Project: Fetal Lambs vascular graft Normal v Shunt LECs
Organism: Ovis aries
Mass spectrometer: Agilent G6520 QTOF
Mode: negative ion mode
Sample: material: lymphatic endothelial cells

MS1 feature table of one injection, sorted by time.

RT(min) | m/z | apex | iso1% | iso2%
31.74 | 222.028 | 8.8e2 | - | -
31.79 | 241.216 | 1.3e3 | - | -
31.81 | 605.998 | 1.8e3 | - | -
31.81 | 194.889 | 1.8e3 | - | -
31.81 | 208.070 | 1.2e3 | - | -
31.81 | 247.059 | 1.1e3 | - | -
31.81 | 286.913 | 1.1e3 | - | -
31.81 | 297.154 | 8.8e2 | - | -
31.82 | 171.102 | 1.3e3 | - | -
31.84 | 284.264 | 1.3e3 | - | -
31.84 | 235.181 | 1.2e3 | - | -
31.84 | 352.852 | 1.0e3 | - | -
31.84 | 286.971 | 9.2e2 | - | -
31.87 | 958.972 | 1.5e3 | - | -
31.87 | 208.068 | 1.4e3 | - | -
31.87 | 440.853 | 1.0e3 | - | -
31.87 | 323.010 | 9.2e2 | - | -
31.87 | 402.975 | 8.9e2 | - | -
31.89 | 193.031 | 2.2e3 | - | -
31.89 | 192.993 | 1.9e3 | - | -
31.89 | 202.986 | 1.2e3 | - | -
31.89 | 319.230 | 1.2e3 | - | -
31.89 | 243.971 | 1.1e3 | - | -
31.91 | 278.944 | 1.4e3 | - | -
31.91 | 203.018 | 9.5e2 | - | -
31.91 | 187.005 | 9.2e2 | - | -
31.91 | 470.894 | 8.8e2 | - | -
31.92 | 196.877 | 1.3e3 | - | -
31.96 | 396.218 | 1.1e3 | - | -
31.96 | 165.004 | 9.8e2 | - | -
31.97 | 412.842 | 1.4e3 | - | -
31.97 | 220.924 | 9.3e2 | - | -
31.99 | 121.036 | 1.6e3 | - | -
31.99 | 445.187 | 1.1e3 | - | -
32.01 | 218.924 | 1.2e3 | - | -
32.01 | 342.957 | 9.7e2 | - | -
32.02 | 305.216 | 1.6e3 | - | -
32.02 | 908.052 | 1.2e3 | - | -
32.02 | 1036.069 | 8.9e2 | - | -
32.04 | 254.900 | 1.7e3 | - | -
32.04 | 235.179 | 1.1e3 | - | -
32.06 | 194.886 | 1.7e3 | - | -
32.06 | 285.099 | 1.1e3 | - | -
32.07 | 177.041 | 1.3e3 | - | -
32.07 | 482.941 | 9.5e2 | - | -
32.09 | 436.861 | 1.4e3 | - | -
32.09 | 468.888 | 1.1e3 | - | -
32.09 | 361.012 | 9.5e2 | - | -
32.11 | 278.944 | 1.4e3 | - | -
32.11 | 252.902 | 1.2e3 | - | -
32.11 | 339.200 | 1.2e3 | - | -
32.11 | 438.863 | 1.1e3 | - | -
32.11 | 406.863 | 1.1e3 | - | -
32.12 | 193.033 | 2.1e3 | - | -
32.12 | 233.044 | 2.0e3 | - | -
32.12 | 247.059 | 8.9e2 | - | -
32.14 | 121.033 | 1.5e3 | - | -
32.14 | 170.831 | 1.1e3 | - | -
32.16 | 243.968 | 1.1e3 | - | -
32.16 | 985.003 | 1.1e3 | - | -
32.16 | 286.912 | 1.0e3 | - | -
32.17 | 325.185 | 2.2e3 | - | -
32.19 | 1032.982 | 9.5e2 | - | -
32.21 | 474.845 | 1.5e3 | - | -
32.21 | 997.020 | 1.2e3 | - | -
32.21 | 1176.236 | 1.0e3 | - | -
32.21 | 277.204 | 1.0e3 | - | -
32.22 | 304.987 | 1.7e3 | - | -
32.22 | 412.839 | 1.3e3 | - | -
32.22 | 293.185 | 1.2e3 | - | -
32.22 | 256.897 | 1.1e3 | - | -
32.24 | 323.008 | 1.1e3 | - | -
32.24 | 241.216 | 1.0e3 | - | -
32.24 | 440.854 | 9.6e2 | - | -
32.26 | 121.035 | 1.4e3 | - | -
32.27 | 247.053 | 9.9e2 | - | -
32.27 | 249.975 | 9.6e2 | - | -
32.31 | 342.961 | 1.0e3 | - | -
32.34 | 855.979 | 9.3e2 | - | -
32.36 | 171.103 | 1.0e3 | - | -
32.36 | 361.006 | 9.4e2 | - | -
32.36 | 168.836 | 9.1e2 | - | -
32.39 | 436.863 | 1.1e3 | - | -
32.39 | 780.023 | 1.1e3 | - | -
32.41 | 235.183 | 1.2e3 | - | -
32.42 | 194.885 | 1.5e3 | - | -
32.42 | 342.959 | 1.0e3 | - | -
32.42 | 434.878 | 1.0e3 | - | -
32.42 | 218.925 | 1.0e3 | - | -
32.42 | 295.228 | 9.1e2 | - | -
32.44 | 258.919 | 1.4e3 | - | -
32.46 | 227.201 | 1.8e3 | - | -
32.46 | 361.014 | 9.3e2 | - | -
32.47 | 302.988 | 2.4e3 | - | -
32.47 | 235.181 | 1.3e3 | - | -
32.47 | 882.997 | 1.2e3 | - | -
32.47 | 474.846 | 1.1e3 | - | -
32.47 | 424.837 | 9.4e2 | - | -
32.49 | 297.151 | 9.3e2 | - | -
32.51 | 319.230 | 1.4e3 | - | -
32.51 | 138.018 | 9.2e2 | - | -
32.52 | 412.837 | 1.1e3 | - | -
32.52 | 218.922 | 1.1e3 | - | -
32.54 | 208.070 | 1.6e3 | - | -
32.54 | 412.842 | 1.3e3 | - | -
32.54 | 165.005 | 8.8e2 | - | -
32.57 | 192.883 | 1.6e3 | - | -
32.57 | 241.219 | 9.5e2 | - | -
32.59 | 285.101 | 1.0e3 | - | -
32.59 | 218.927 | 9.6e2 | - | -
32.62 | 438.856 | 1.4e3 | - | -
32.62 | 807.991 | 1.2e3 | - | -
32.62 | 249.150 | 1.0e3 | - | -
32.62 | 269.245 | 9.8e2 | - | -
32.62 | 181.002 | 8.8e2 | - | -
32.64 | 121.036 | 1.6e3 | - | -
32.66 | 216.926 | 1.3e3 | - | -
32.66 | 174.955 | 8.9e2 | - | -
32.67 | 474.844 | 1.1e3 | - | -
32.69 | 247.055 | 1.0e3 | - | -
32.71 | 304.986 | 1.6e3 | - | -
32.71 | 278.942 | 1.5e3 | - | -
32.71 | 171.102 | 9.4e2 | - | -
32.72 | 280.236 | 1.3e3 | - | -
32.76 | 365.020 | 8.9e2 | - | -
32.77 | 286.915 | 1.1e3 | - | -
32.77 | 780.030 | 9.7e2 | - | -
32.79 | 194.937 | 1.3e3 | - | -
32.79 | 247.058 | 1.2e3 | - | -
32.81 | 984.994 | 1.2e3 | - | -
32.81 | 867.004 | 1.0e3 | - | -
32.81 | 474.849 | 9.7e2 | - | -
32.82 | 201.113 | 1.4e3 | - | -
32.82 | 363.008 | 8.8e2 | - | -
32.84 | 194.886 | 1.6e3 | - | -
32.84 | 218.926 | 1.1e3 | - | -
32.84 | 173.959 | 9.4e2 | - | -
32.86 | 196.877 | 1.5e3 | - | -
32.86 | 412.838 | 1.3e3 | - | -
32.86 | 440.850 | 9.3e2 | - | -
32.87 | 436.863 | 1.4e3 | - | -
32.87 | 396.856 | 1.3e3 | - | -
32.89 | 165.001 | 9.5e2 | - | -
32.89 | 434.885 | 8.8e2 | - | -
32.92 | 254.900 | 1.5e3 | - | -
32.92 | 293.187 | 1.0e3 | - | -
32.92 | 424.837 | 9.6e2 | - | -
32.92 | 544.967 | 9.3e2 | - | -
32.94 | 292.890 | 1.4e3 | - | -
32.96 | 161.004 | 1.3e3 | - | -
32.96 | 445.189 | 1.2e3 | - | -
32.96 | 194.933 | 1.1e3 | - | -
32.96 | 482.943 | 8.9e2 | - | -
32.97 | 361.010 | 1.0e3 | - | -
32.97 | 249.974 | 9.1e2 | - | -
32.97 | 130.992 | 9.0e2 | - | -
32.97 | 208.932 | 8.9e2 | - | -
32.99 | 252.901 | 1.3e3 | - | -
32.99 | 436.857 | 1.2e3 | - | -
32.99 | 256.898 | 1.1e3 | - | -
33.01 | 286.911 | 1.3e3 | - | -
33.04 | 276.947 | 1.6e3 | - | -
33.04 | 280.980 | 1.3e3 | - | -
33.04 | 222.026 | 9.6e2 | - | -
33.07 | 434.880 | 9.2e2 | - | -
33.09 | 137.002 | 9.3e2 | - | -
33.11 | 203.005 | 1.1e3 | - | -
33.11 | 323.007 | 9.8e2 | - | -
33.12 | 352.852 | 9.2e2 | - | -
33.14 | 227.201 | 1.6e3 | - | -
33.14 | 247.058 | 1.1e3 | - | -
33.14 | 402.973 | 9.5e2 | - | -
33.16 | 969.004 | 1.2e3 | - | -
33.16 | 882.998 | 1.2e3 | - | -
33.17 | 243.967 | 1.2e3 | - | -
33.19 | 285.100 | 1.2e3 | - | -
33.19 | 177.041 | 1.0e3 | - | -
33.19 | 137.039 | 1.0e3 | - | -
33.19 | 220.922 | 9.2e2 | - | -
33.21 | 365.013 | 9.7e2 | - | -
33.22 | 293.186 | 1.0e3 | - | -
33.22 | 174.952 | 8.8e2 | - | -
33.26 | 194.885 | 1.6e3 | - | -
33.29 | 284.267 | 1.6e3 | - | -
33.29 | 278.945 | 1.6e3 | - | -
33.29 | 249.975 | 9.0e2 | - | -
33.31 | 218.924 | 1.4e3 | - | -
33.31 | 286.915 | 9.8e2 | - | -
33.31 | 222.030 | 9.6e2 | - | -
33.31 | 440.850 | 9.2e2 | - | -
33.32 | 408.860 | 1.5e3 | - | -
33.32 | 342.960 | 9.5e2 | - | -
33.32 | 470.889 | 9.4e2 | - | -
33.32 | 249.155 | 9.2e2 | - | -
33.36 | 269.245 | 9.1e2 | - | -
33.39 | 182.966 | 1.1e3 | - | -
33.39 | 474.848 | 9.5e2 | - | -
33.42 | 180.999 | 1.1e3 | - | -
33.42 | 230.987 | 8.9e2 | - | -
33.44 | 866.998 | 9.8e2 | - | -
